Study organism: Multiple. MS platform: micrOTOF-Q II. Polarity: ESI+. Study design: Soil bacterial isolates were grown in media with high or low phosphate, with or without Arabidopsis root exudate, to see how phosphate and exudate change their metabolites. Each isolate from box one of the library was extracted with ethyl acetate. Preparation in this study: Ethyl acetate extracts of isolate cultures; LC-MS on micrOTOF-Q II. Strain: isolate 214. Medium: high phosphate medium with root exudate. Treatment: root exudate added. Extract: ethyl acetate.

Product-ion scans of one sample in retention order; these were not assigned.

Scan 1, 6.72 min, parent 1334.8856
167.011 8
489.264 5
517.271 11
557.484 8
839.627 6
840.645 6
992.263 7
1155.786 10
1156.776 7
1160.785 7
1173.829 8
1202.790 6
1334.875 100

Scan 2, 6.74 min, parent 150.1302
120.082 2
134.096 9
135.104 54
136.108 8
150.129 100

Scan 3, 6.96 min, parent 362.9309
158.962 100

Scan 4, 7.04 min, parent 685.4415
629.362 1
685.433 100

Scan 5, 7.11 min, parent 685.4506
685.435 100

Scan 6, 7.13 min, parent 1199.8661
537.393 100
538.395 27
539.392 8
685.434 37
686.435 15
687.439 4

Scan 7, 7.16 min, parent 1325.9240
439.200 11
440.202 5
495.262 81
496.267 21
551.323 100
552.327 29
553.327 9
607.387 87
608.389 40
609.393 6
663.450 76
664.452 37
665.460 7
685.425 5

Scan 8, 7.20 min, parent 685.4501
685.436 100

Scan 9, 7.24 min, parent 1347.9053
685.429 100
686.432 64
687.442 12
953.065 3

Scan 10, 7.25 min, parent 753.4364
230.954 5
636.012 8
685.428 100
686.433 40
687.412 22
710.377 9

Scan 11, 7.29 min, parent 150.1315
120.080 2
134.096 6
135.104 55
136.108 6
150.128 100

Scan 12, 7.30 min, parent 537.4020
129.987 42
158.962 60
369.206 100
370.228 51
475.923 46
535.397 58

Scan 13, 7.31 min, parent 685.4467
681.963 95
683.419 100

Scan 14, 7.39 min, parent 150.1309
134.095 10
135.104 60
136.107 6
150.127 100

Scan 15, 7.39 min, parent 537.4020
265.971 5
493.371 6
535.445 5
537.400 100

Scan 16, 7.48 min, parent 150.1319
120.083 3
134.097 6
135.105 56
136.109 10
150.129 100

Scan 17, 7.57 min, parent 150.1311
120.081 2
134.096 6
135.105 50
136.108 8
150.130 100

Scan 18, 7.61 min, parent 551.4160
511.404 3
549.467 4
551.409 100

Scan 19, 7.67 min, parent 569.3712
158.966 16
226.954 31
300.892 6
473.399 6
566.571 4
567.260 6
567.496 7
569.364 100

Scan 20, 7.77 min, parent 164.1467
134.100 7
135.104 22
148.114 5
149.122 28
164.143 100

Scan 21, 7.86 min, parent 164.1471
134.097 21
135.105 30
136.111 7
148.114 5
149.120 32
164.148 100

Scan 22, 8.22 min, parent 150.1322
120.078 3
134.095 13
135.103 100
136.107 7

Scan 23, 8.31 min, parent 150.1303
134.098 9
135.107 66
136.110 8
150.130 100

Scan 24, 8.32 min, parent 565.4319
158.963 74
226.951 100
227.958 12
562.418 8

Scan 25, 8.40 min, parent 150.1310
134.097 7
135.105 57
136.107 7
150.129 100

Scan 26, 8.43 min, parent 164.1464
134.094 19
135.107 37
136.100 8
148.115 7
149.124 42
150.120 7
164.145 100

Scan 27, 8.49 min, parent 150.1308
120.099 4
134.114 16
135.123 100
136.125 15

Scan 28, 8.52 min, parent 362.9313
158.987 100
226.990 69

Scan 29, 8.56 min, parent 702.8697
150.148 11
158.987 25
159.995 5
226.985 100
362.966 7
660.620 7
663.641 5

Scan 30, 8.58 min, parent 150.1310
120.097 4
134.114 17
135.123 100
136.126 9
